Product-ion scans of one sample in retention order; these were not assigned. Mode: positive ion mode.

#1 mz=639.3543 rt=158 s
#mz,abundance
337.0229,4.4
338.0273,5.7
339.0291,4.0
393.0847,2.3
394.0892,5.2
395.0912,4.5
470.1213,3.1
471.1219,3.4
526.1825,15.8
527.1849,24.9
582.2465,24.2
583.2488,100.0

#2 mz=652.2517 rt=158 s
#mz,abundance
147.1246,12.1
184.0745,5.4
338.0310,18.4
338.0492,3.7
339.0177,16.6
339.0298,27.6
393.0746,7.9
394.0874,23.5
395.0842,17.9
471.1230,4.3
526.1917,11.5
526.2199,18.3
527.1922,29.8
527.2125,9.2
582.2393,31.3
583.1734,14.5
583.2253,12.1
583.2499,100.0
637.3064,20.2
643.2924,10.1

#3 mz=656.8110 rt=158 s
#mz,abundance
337.0258,3.1
393.0857,4.1
395.0908,2.1
525.1820,5.3
526.1892,3.0
527.1893,8.6
581.2450,23.5
582.2402,6.6
583.2505,33.1
637.3067,50.8
638.3091,4.2
639.3123,100.0
654.3344,6.4
656.8117,10.7

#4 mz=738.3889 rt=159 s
#mz,abundance
60.0507,1.3
102.0930,8.4
102.1290,1.5
525.1849,2.8
581.2432,28.9
637.3021,52.6
736.2957,2.0
736.3339,2.0
738.3902,100.0

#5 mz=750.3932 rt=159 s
#mz,abundance
113.0697,1.0
113.0772,1.5
114.0934,12.6
184.0755,1.9
525.1914,4.3
581.2432,12.3
637.3062,28.7
750.3907,100.0

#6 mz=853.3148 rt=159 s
#mz,abundance
217.0174,32.3
659.2856,75.7
853.3160,100.0

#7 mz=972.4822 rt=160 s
#mz,abundance
581.2427,15.7
637.3062,100.0
654.3317,26.7
972.4845,19.4

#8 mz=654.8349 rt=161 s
#mz,abundance
337.0242,4.9
393.0855,4.9
469.1173,2.4
525.1800,14.5
581.2433,50.5
582.2474,7.1
637.3062,100.0
638.3098,23.5

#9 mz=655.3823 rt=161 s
#mz,abundance
337.0240,2.6
393.0869,2.3
525.1806,4.2
526.1841,10.5
581.2433,8.7
582.2475,41.0
637.3065,4.4
638.3103,100.0

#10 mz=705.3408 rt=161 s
#mz,abundance
69.0468,19.5
184.0754,7.7
337.0258,10.8
338.0335,5.1
393.0915,13.8
394.0908,6.7
394.1068,4.3
431.1599,2.7
469.1199,4.5
470.1304,5.0
525.1838,13.0
526.1861,40.1
527.1917,3.0
581.2277,5.3
581.2498,13.0
582.2452,97.9
638.3049,25.1
638.3309,13.1
645.2390,2.5
675.3057,4.3
705.3415,100.0

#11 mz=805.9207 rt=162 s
#mz,abundance
321.2142,4.8
525.1863,8.2
581.2415,70.9
637.3015,75.0
637.3279,31.5
638.3046,4.5
656.2743,24.4
656.2979,4.6
659.2811,19.8
769.3829,7.4
775.7731,9.9
797.4040,56.2
797.4324,16.0
805.9206,100.0

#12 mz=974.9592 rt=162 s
#mz,abundance
581.2425,12.9
637.3031,100.0
638.3166,4.9
639.3116,3.8
654.3312,13.6
659.2882,63.5
966.4557,3.0
974.9584,68.0

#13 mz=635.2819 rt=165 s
#mz,abundance
195.0360,7.8
440.9761,100.0

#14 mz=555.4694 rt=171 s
#mz,abundance
59.0662,32.3
184.0689,4.8
555.4732,100.0

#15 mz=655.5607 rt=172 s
#mz,abundance
59.0633,6.8
59.0715,2.0
195.0355,3.3
219.1769,2.6
337.0351,3.8
393.0775,3.3
441.3040,2.5
461.3653,5.0
525.1794,15.1
526.1672,2.4
526.1779,4.2
526.2042,3.0
581.2277,2.1
581.2430,6.2
582.2458,43.5
595.3063,5.7
638.3064,100.0
655.5617,53.1

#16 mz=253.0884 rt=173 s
#mz,abundance
59.0636,40.4
88.9363,3.4
114.9522,3.4
116.9682,79.0
134.9794,5.1
152.9873,3.8
159.0167,2.4
195.0361,100.0
253.0885,10.6

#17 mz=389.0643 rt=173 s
#mz,abundance
116.9681,43.8
134.9791,4.2
152.9883,3.8
195.0355,100.0
329.0062,2.5
371.0548,16.1
389.0620,5.2

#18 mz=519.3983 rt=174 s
#mz,abundance
195.0379,3.2
239.1617,28.6
253.0943,3.7
303.2270,20.3
325.2706,7.9
377.0942,1.5
451.1791,11.4
519.4048,100.0

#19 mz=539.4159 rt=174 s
#mz,abundance
104.1072,14.8
159.0883,11.0
175.0196,19.2
184.0733,100.0
185.0737,15.8
371.0567,37.3
479.2093,44.6
483.1855,32.0
521.3701,22.1

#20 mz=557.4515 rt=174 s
#mz,abundance
199.1630,1.7
539.4619,8.4
557.4567,100.0

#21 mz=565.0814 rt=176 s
#mz,abundance
116.9681,5.6
195.0358,27.5
268.9467,3.9
310.9964,7.7
329.0070,15.5
369.9018,2.4
371.0545,100.0
565.0779,7.7

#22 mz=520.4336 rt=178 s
#mz,abundance
123.1146,3.3
179.1030,2.4
184.0752,4.0
195.0372,17.4
240.1722,5.5
251.2032,24.5
462.3832,30.7
467.3941,42.4
485.3884,6.5
485.4064,3.9
503.3161,16.0
503.4094,100.0
520.4388,65.0

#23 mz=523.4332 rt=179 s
#mz,abundance
237.1823,13.9
389.3377,4.5
469.3953,4.9
487.4105,8.3
487.4255,15.0
505.2663,39.0
505.4214,91.5
506.4333,15.3
523.4293,100.0

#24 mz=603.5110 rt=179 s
#mz,abundance
59.0632,7.5
183.0398,1.2
195.0408,1.8
229.0026,8.7
323.2771,22.2
323.3060,2.5
409.3250,2.8
435.1743,21.4
543.3684,1.3
545.2813,8.2
585.4928,2.0
603.5149,100.0

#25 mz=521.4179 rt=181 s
#mz,abundance
81.0775,1.2
195.0360,20.5
391.3687,18.1
457.3964,5.6
467.3956,8.5
503.1848,8.8
503.4062,7.3
504.4250,8.8
519.7863,3.0
521.4155,100.0

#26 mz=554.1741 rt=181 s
#mz,abundance
207.0306,31.2
207.0492,4.9
221.0806,6.8
223.0639,39.2
225.0456,10.3
266.9989,24.7
281.0549,42.1
297.0758,3.4
299.0588,5.9
341.0168,21.1
341.0609,8.4
355.0699,94.6
371.1027,100.0
371.1216,22.0
475.8983,5.0
537.1395,5.3

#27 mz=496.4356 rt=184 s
#mz,abundance
86.1003,7.6
104.1099,9.1
125.0011,6.9
166.0637,10.6
184.0720,100.0
436.1668,4.3
443.3887,49.1
461.4022,22.1
478.3327,39.0
496.4420,22.9

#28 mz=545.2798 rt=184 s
#mz,abundance
165.0306,6.7
183.0412,15.4
229.0013,41.2
361.0959,3.9
379.1102,17.3
435.1722,100.0
545.2795,32.3

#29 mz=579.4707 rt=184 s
#mz,abundance
57.0779,2.1
59.0628,5.3
95.0870,2.7
131.0805,5.3
167.1059,8.9
171.1021,7.2
185.1152,15.6
245.2220,8.6
385.2179,2.7
391.3901,5.4
419.3569,2.8
519.2071,41.8
519.3044,12.5
543.4806,6.4
561.3520,3.3
561.4717,28.8
561.4896,100.0
561.5204,16.3

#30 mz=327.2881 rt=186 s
#mz,abundance
77.0435,7.6
152.0676,10.6
153.0738,21.3
215.0203,3.2
224.9799,6.5
251.0662,6.8
327.2849,100.0

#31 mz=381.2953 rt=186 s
#mz,abundance
150.0288,2.8
195.0376,28.4
260.9618,5.5
303.9760,17.7
303.9869,3.9
321.2096,13.2
321.9846,4.1
381.2982,100.0

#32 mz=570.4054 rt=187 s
#mz,abundance
377.3389,100.0
428.9850,5.1
481.3157,17.9
517.3482,16.7

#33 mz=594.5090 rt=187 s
#mz,abundance
67.0563,3.8
195.0329,6.4
215.1765,3.4
261.2159,3.7
293.2437,7.9
317.2121,6.1
391.3556,18.2
400.2375,6.9
418.3713,9.4
433.3693,9.6
435.3764,9.6
449.3589,9.7
493.3605,12.7
523.4504,21.0
523.4736,5.3
541.4653,43.6
549.4825,10.8
559.4732,100.0
576.2202,11.0
576.4800,16.5
577.4886,75.8
594.5176,19.6

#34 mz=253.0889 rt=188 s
#mz,abundance
59.0632,52.1
88.9375,3.5
114.9492,2.5
116.9680,77.9
134.9773,6.5
152.9917,5.8
195.0356,100.0
253.0901,12.4

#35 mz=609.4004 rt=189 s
#mz,abundance
167.0699,10.6
303.0789,7.8
320.9589,2.1
415.2079,100.0
415.2405,3.2
421.2151,3.2
433.3718,38.4
609.3997,52.9

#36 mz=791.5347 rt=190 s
#mz,abundance
116.9659,5.9
134.9747,1.1
184.0752,4.1
195.0366,42.8
309.2118,9.6
310.2089,6.6
313.1925,5.0
384.2496,0.9
446.2382,14.5
446.2603,2.0
447.2449,6.9
447.2800,9.9
550.1754,3.3
597.4476,45.4
597.4796,7.6
651.3988,3.6
731.4771,3.4
731.5344,7.2
741.5031,3.4
773.4732,3.9
773.5270,10.4
791.5359,100.0

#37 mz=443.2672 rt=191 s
#mz,abundance
309.2066,81.7
309.2366,6.9
323.2208,13.3
323.2488,3.5
327.2174,3.6
383.2357,11.6
443.2675,100.0

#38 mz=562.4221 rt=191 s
#mz,abundance
104.1105,4.0
217.0174,100.0
218.0224,31.2
236.9699,3.3
324.2362,2.6
368.2828,7.3
488.2620,6.6
502.2810,18.5
521.2440,9.5
562.4271,59.8

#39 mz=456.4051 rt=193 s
#mz,abundance
293.2327,4.9
344.9364,5.4
456.3994,100.0

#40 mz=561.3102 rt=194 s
#mz,abundance
217.0178,100.0
367.2887,5.3
501.2781,20.6
520.2624,2.9
561.3124,35.0

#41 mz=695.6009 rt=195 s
#mz,abundance
184.0688,2.4
308.9311,10.6
326.9431,4.8
350.1973,3.3
351.3074,100.0
355.2176,3.4
411.0322,64.5
429.0443,12.0
548.3847,9.4
580.5266,11.5
580.5458,22.6
635.4521,21.5
677.4213,12.2
695.6053,30.7

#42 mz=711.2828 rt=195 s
#mz,abundance
232.9836,4.7
324.9082,12.5
427.0107,100.0
445.0199,8.2
445.0453,3.2
711.2853,78.3

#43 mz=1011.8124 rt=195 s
#mz,abundance
309.2089,7.5
635.5153,1.9
653.4987,3.9
667.5190,95.0
727.5409,11.0
1008.5766,2.1
1011.8123,100.0

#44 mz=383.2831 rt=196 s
#mz,abundance
322.2189,2.0
323.2267,100.0
324.2335,9.6
341.2369,14.3

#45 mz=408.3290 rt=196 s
#mz,abundance
81.0174,8.8
81.0299,14.7
94.0253,13.5
108.0414,6.8
136.0767,13.3
150.0872,8.0
164.1047,4.2
164.1200,6.3
178.1303,17.4
220.1703,2.4
221.1743,61.2
250.1750,51.9
266.1703,21.3
307.2469,100.0
326.2351,11.8
334.3007,6.0
362.2935,6.2
362.3107,18.7
367.2796,39.8

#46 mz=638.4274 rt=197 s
#mz,abundance
59.0640,19.2
59.0736,9.9
255.0076,1.6
337.0194,3.8
504.2432,25.4
517.2394,7.0
517.2597,9.4
518.2532,19.4
518.2761,7.0
537.2290,10.7
578.2913,33.4
581.2495,5.0
582.2399,14.5
582.2617,7.4
638.4282,100.0

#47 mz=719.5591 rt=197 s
#mz,abundance
184.0675,13.9
184.0789,95.6
435.0116,100.0
663.3541,70.6
675.4966,35.6

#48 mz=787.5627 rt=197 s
#mz,abundance
184.0728,17.0
184.0852,34.1
443.2536,26.4
503.2086,18.8
593.4935,10.2
702.4281,22.2
705.4688,100.0
727.2778,22.6
727.4015,33.8

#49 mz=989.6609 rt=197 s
#mz,abundance
469.3434,2.8
705.4222,7.0
705.4597,13.9
705.4990,10.4
869.4331,3.9
929.6291,37.4
929.6624,85.8
929.7025,43.0
929.7226,89.5
929.7497,31.9
989.6561,100.0

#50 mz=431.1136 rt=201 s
#mz,abundance
116.9686,20.5
134.9758,6.7
152.9910,2.9
195.0368,69.7
195.0632,2.8
237.0822,100.0
281.0286,3.4
431.1191,2.8

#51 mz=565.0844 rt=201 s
#mz,abundance
116.9687,3.5
195.0354,37.7
268.9517,3.7
310.9979,8.4
329.0071,16.4
353.0436,5.5
371.0549,100.0
565.0878,8.5

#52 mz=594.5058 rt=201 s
#mz,abundance
209.1510,3.1
261.2488,3.5
541.4573,38.0
541.4789,15.2
559.4669,100.0
559.4888,54.8
577.4827,90.0
594.5027,71.6

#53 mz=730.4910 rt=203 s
#mz,abundance
184.0722,8.5
219.1759,2.4
322.1454,2.4
323.1555,12.8
379.2158,7.1
415.1767,9.1
471.2061,1.5
471.2370,14.1
489.2117,6.3
527.2681,4.8
545.2728,14.0
547.4048,3.2
583.3226,5.9
601.3363,7.3
657.3950,2.1
671.3857,8.9
671.4110,7.0
730.4865,100.0

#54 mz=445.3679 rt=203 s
#mz,abundance
116.9687,13.3
149.0985,12.0
165.0897,61.1
175.1116,9.8
177.0874,6.5
179.1036,27.4
195.0383,46.4
205.1269,17.6
231.1401,7.5
251.1038,35.1
251.1315,42.9
341.0331,13.6
399.3332,24.6
427.3544,100.0
427.3749,23.7
429.0825,42.5
445.3629,79.6

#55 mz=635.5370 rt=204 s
#mz,abundance
195.0334,13.5
276.0939,28.9
337.2019,49.7
355.2146,72.9
355.2315,14.6
382.1493,11.3
383.3113,26.5
441.3012,10.2
506.1917,21.8
544.2619,6.8
562.2581,6.9
575.4058,7.0
593.3127,28.3
600.3238,21.3
635.5313,100.0

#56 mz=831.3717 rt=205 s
#mz,abundance
116.9672,3.4
195.0353,24.0
353.1939,0.7
442.9832,0.7
525.2132,0.6
581.2744,1.2
581.2985,0.8
618.0099,0.9
619.0097,3.6
637.0327,0.5
637.3419,20.1
813.0400,1.0
828.7770,1.3
831.3719,100.0

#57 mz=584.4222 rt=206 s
#mz,abundance
116.9699,10.4
195.0384,87.5
196.0379,35.4
225.1608,10.9
371.0565,46.5
372.0629,100.0
389.0644,19.0
390.0671,7.1
390.0770,19.1
390.0844,4.8
543.2710,59.0
543.3806,5.6
584.4170,28.7

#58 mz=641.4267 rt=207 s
#mz,abundance
195.0388,17.8
219.1735,100.0
447.3830,4.6
565.0766,3.5
581.2544,5.3
605.2368,7.2
624.3965,3.6
641.4315,36.3

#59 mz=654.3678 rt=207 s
#mz,abundance
353.1903,9.1
525.1855,4.4
525.2162,5.2
581.2458,4.8
581.2789,15.9
637.3040,35.8
637.3389,100.0
654.3637,18.2

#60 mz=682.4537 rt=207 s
#mz,abundance
59.0631,8.3
241.0858,7.2
581.2856,29.8
608.2612,19.0
637.3383,100.0
637.3663,13.0
682.4481,47.7

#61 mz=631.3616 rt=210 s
#mz,abundance
195.0366,15.7
203.1377,5.2
219.1739,95.2
219.1944,3.9
335.1882,2.9
357.0663,2.3
374.0906,3.1
395.0853,4.0
437.1183,4.2
437.1285,2.5
437.3238,3.4
466.9897,2.6
520.0079,2.7
571.3102,4.8
613.0331,3.0
631.3613,100.0

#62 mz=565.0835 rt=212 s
#mz,abundance
116.9686,4.6
195.0353,30.2
268.9495,3.3
310.9981,6.2
329.0074,13.9
353.0420,2.4
371.0546,100.0
565.0845,7.7

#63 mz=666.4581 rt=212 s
#mz,abundance
165.0911,25.6
195.0268,6.5
238.0519,3.2
429.3632,4.3
649.3162,5.3
649.3492,3.9
666.4632,100.0

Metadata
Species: Homo sapiens
Material: plasma
Method: QTOF positive mode
Study: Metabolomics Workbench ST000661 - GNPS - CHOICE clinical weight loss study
